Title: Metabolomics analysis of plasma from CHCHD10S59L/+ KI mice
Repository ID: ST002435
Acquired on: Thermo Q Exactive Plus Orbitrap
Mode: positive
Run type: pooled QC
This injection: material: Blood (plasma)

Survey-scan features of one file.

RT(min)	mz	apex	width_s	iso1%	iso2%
6.27	83.061	1.3e6	3	-	-
6.27	414.014	1.3e6	8	-	-
6.27	567.239	1.2e6	3	28	-
6.27	61.041	8.2e5	5	-	-
6.28	198.975	1.3e6	3	-	-
6.28	86.097	1.1e6	2	-	-
6.28	74.097	6.3e5	3	-	-
6.29	278.038	1.2e6	8	-	-
6.29	334.950	5.2e5	3	-	-
6.29	549.989	1.6e6	7	20	-
6.29	226.989	6.1e5	2	-	-
6.30	150.998	4.9e5	9	-	-
6.30	194.115	6.9e5	13	-	-
6.31	116.071	2.6e6	28	-	-
6.31	61.041	1.0e6	6	-	-
6.31	118.066	1.0e6	7	-	-
6.32	74.061	5.8e5	26	-	-
6.32	149.060	5.4e5	7	-	-
6.32	103.055	3.4e6	7	9	-
6.33	83.061	1.5e6	2	-	-
6.33	226.046	8.3e5	5	-	-
6.33	86.061	5.9e5	14	-	-
6.33	60.045	4.9e5	25	-	-
6.34	136.112	1.3e6	10	12	-
6.34	150.128	8.4e5	8	-	-
6.34	304.895	1.2e6	10	-	-
6.35	191.107	5.4e5	3	-	-
6.35	440.871	5.3e5	9	-	-
6.35	140.071	9.5e5	3	11	-
6.35	226.144	7.4e5	3	13	-
6.36	312.108	2.1e6	2	13	-
6.36	252.075	3.5e6	3	12	-
6.36	289.101	9.5e5	2	20	-
6.36	559.333	6.8e5	2	37	-
6.36	124.087	5.3e5	12	-	-
6.36	144.066	1.2e6	11	-	-
6.36	141.959	7.8e5	11	-	-
6.36	246.134	5.2e5	3	-	-
6.37	167.093	3.1e6	2	7	-
6.37	267.117	1.3e6	2	-	-
6.37	317.184	1.0e6	2	14	-
6.37	362.242	5.8e5	2	16	-
6.37	295.202	5.2e5	2	-	-
6.38	181.109	1.6e6	2	-	-
6.38	282.230	9.2e5	2	14	-
6.38	158.118	8.6e5	4	-	-
6.38	146.981	7.2e5	8	-	-
6.38	223.142	1.8e6	2	10	-
6.38	88.076	1.5e6	22	-	-
6.38	113.071	8.5e5	2	-	-
6.38	149.101	5.4e5	6	-	-
6.39	102.092	3.2e6	2	7	-
6.39	172.170	7.1e5	2	-	-
6.39	114.092	5.4e5	26	-	-
6.39	182.986	1.5e6	21	-	-
6.40	144.982	1.4e6	22	-	-
6.40	83.061	1.3e6	8	-	-
6.40	234.111	5.8e5	6	17	-
6.40	176.129	1.4e6	2	8	-
6.40	237.158	5.9e5	3	-	-
6.40	74.097	9.8e5	5	-	-
6.43	497.348	1.1e6	3	-	-
6.43	74.097	9.3e5	4	-	-
6.43	114.067	7.9e5	21	-	-
6.45	448.017	6.3e5	9	13	-
6.45	516.004	5.7e5	8	-	-
6.48	150.078	6.0e5	4	10	-
6.48	146.118	4.9e5	3	-	-
6.48	177.070	2.0e6	10	6	-
6.48	246.207	1.1e6	4	-	-
6.48	61.041	7.9e5	5	-	-
6.49	86.061	5.9e5	2	-	-
6.49	475.366	9.1e5	7	-	-
6.50	83.061	9.5e5	1	-	-
6.52	215.176	6.5e5	6	-	-
6.52	112.076	5.3e5	28	-	-
6.52	465.119	5.1e5	8	21	-
6.52	329.143	1.7e6	9	12	-
6.52	141.959	9.3e5	10	-	-
6.52	244.054	9.1e5	11	9	-
6.52	115.087	5.3e5	3	-	-
6.53	397.131	1.3e6	9	14	-
6.53	185.165	3.2e6	4	13	-
6.54	74.097	7.6e5	5	-	-
6.55	83.061	1.1e6	3	-	-
6.55	323.195	6.1e5	7	19	-
6.56	301.213	1.0e6	8	-	-
6.56	526.294	6.2e5	11	-	-
6.56	246.207	1.4e6	3	13	-
6.56	273.218	8.0e5	6	15	-
6.58	61.041	6.9e5	6	-	-
6.58	362.021	1.1e6	6	-	-
6.58	74.097	7.6e5	2	-	-
6.59	123.045	2.5e6	6	-	-
6.59	118.087	2.5e6	26	-	-
6.59	83.061	1.3e6	6	-	-
6.59	447.110	5.6e5	5	16	-
6.60	95.050	5.4e5	6	-	-
6.60	122.097	2.0e6	10	-	-
6.60	116.108	1.8e6	4	7	-
6.60	86.061	5.9e5	4	-	-
6.60	131.090	5.1e5	26	-	-
6.61	856.587	7.4e5	3	57	25
6.61	150.059	6.8e5	8	11	-
6.61	147.044	1.2e6	6	-	-
6.61	118.066	5.4e5	6	-	-
6.62	360.227	5.3e5	3	-	-
6.62	338.245	2.0e6	5	19	3
6.62	88.076	1.2e6	3	-	-
6.62	502.294	6.6e5	8	-	-
6.62	832.588	2.3e6	4	52	-
6.62	119.050	1.9e6	7	-	-
6.62	72.082	5.4e5	22	-	-
6.63	242.926	7.5e5	1	-	-
6.63	328.016	6.1e5	1	-	-
6.64	192.040	3.4e6	2	6	8
6.64	242.020	2.5e6	2	11	7
6.64	343.990	7.6e5	1	-	-
6.64	809.592	5.8e5	3	-	-
6.64	258.900	1.2e6	2	4	18
6.64	376.201	1.0e6	2	20	-
6.64	86.061	6.0e5	7	-	-
6.65	409.943	5.2e5	2	21	25
6.65	359.963	5.1e5	2	-	-
6.65	426.823	6.0e5	2	-	-
6.65	510.785	5.3e5	2	-	-
6.66	190.912	2.3e6	14	2	18
6.66	123.928	9.1e5	1	-	-
6.66	276.872	1.7e6	15	-	-
6.68	696.681	7.1e5	13	-	-
6.68	360.834	5.1e5	11	-	-
6.68	526.759	3.4e6	13	-	-
6.68	442.797	3.0e6	13	-	-
6.68	358.836	1.7e6	16	-	-
6.68	610.721	1.5e6	13	9	-
6.68	123.928	1.4e6	1	-	-
6.68	694.683	1.2e6	13	-	-
6.68	778.645	8.9e5	12	-	-
6.68	280.819	7.9e5	13	-	-
6.68	122.939	7.5e5	2	-	-
6.68	780.643	6.1e5	13	-	-
6.69	425.917	1.1e6	8	12	32
6.69	126.921	9.4e5	14	-	-
6.70	375.937	5.3e5	6	-	-
6.70	123.928	1.9e6	8	-	-
6.71	294.844	3.2e6	12	-	-
6.71	376.808	3.0e6	12	-	-
6.71	612.719	7.8e5	14	-	-
6.71	461.773	6.9e5	10	-	-
6.71	797.620	5.1e5	11	-	-
6.71	795.620	9.4e5	9	-	-
6.71	79.990	5.8e5	14	-	-
6.73	109.917	4.9e5	11	-	-
6.73	462.767	2.4e6	11	-	-
6.73	444.795	1.1e6	13	-	-
6.74	112.896	2.3e6	16	-	-
6.74	545.734	1.2e6	11	-	-
6.74	114.893	6.0e5	11	-	-
6.74	528.757	1.6e6	13	7	-
6.74	798.615	1.1e6	10	-	-
6.74	714.653	1.1e6	11	-	-
6.75	207.890	2.2e6	12	-	-
6.76	291.851	3.6e6	12	-	-
6.76	146.081	2.6e6	3	-	-
6.76	210.883	1.7e6	11	-	-
6.76	378.806	4.9e5	10	-	-
6.76	627.698	7.8e5	10	-	-
6.76	209.888	6.0e5	12	-	-
6.77	796.617	3.4e6	10	-	-
6.78	216.064	1.1e6	14	-	-
6.79	122.911	1.2e6	4	-	-
6.79	106.087	1.1e6	7	-	-
6.79	122.939	1.0e6	4	-	-
6.79	188.069	8.1e5	13	-	-
6.81	58.066	6.8e5	2	-	-
6.82	208.890	6.1e5	3	-	-
6.82	86.061	5.2e5	3	-	-
6.83	123.928	1.3e6	1	-	-
6.83	116.071	1.8e6	9	-	-
6.84	58.066	1.4e6	2	-	-
6.84	116.030	7.9e5	8	-	-
6.85	123.928	1.1e6	1	-	-
6.85	376.201	9.9e5	12	-	-
6.85	116.071	1.9e6	1	-	-
6.86	58.066	1.4e6	1	-	-
6.86	59.074	5.4e5	5	-	-
6.89	832.590	1.6e6	5	56	-
6.89	58.066	1.5e6	2	-	-
6.90	76.083	6.5e5	5	-	-
6.90	352.817	5.6e5	22	-	-
6.90	122.939	5.0e5	2	-	-
6.90	851.579	5.0e5	5	-	-
6.91	338.245	8.7e5	10	-	-
6.91	58.066	1.1e6	2	-	-
6.91	61.041	5.6e5	1	-	-
6.93	86.097	2.0e6	2	-	-
6.93	260.186	8.9e5	7	-	-
6.93	393.894	7.6e5	10	12	-
6.93	125.000	6.4e5	3	-	-
6.93	122.097	1.5e6	11	-	-
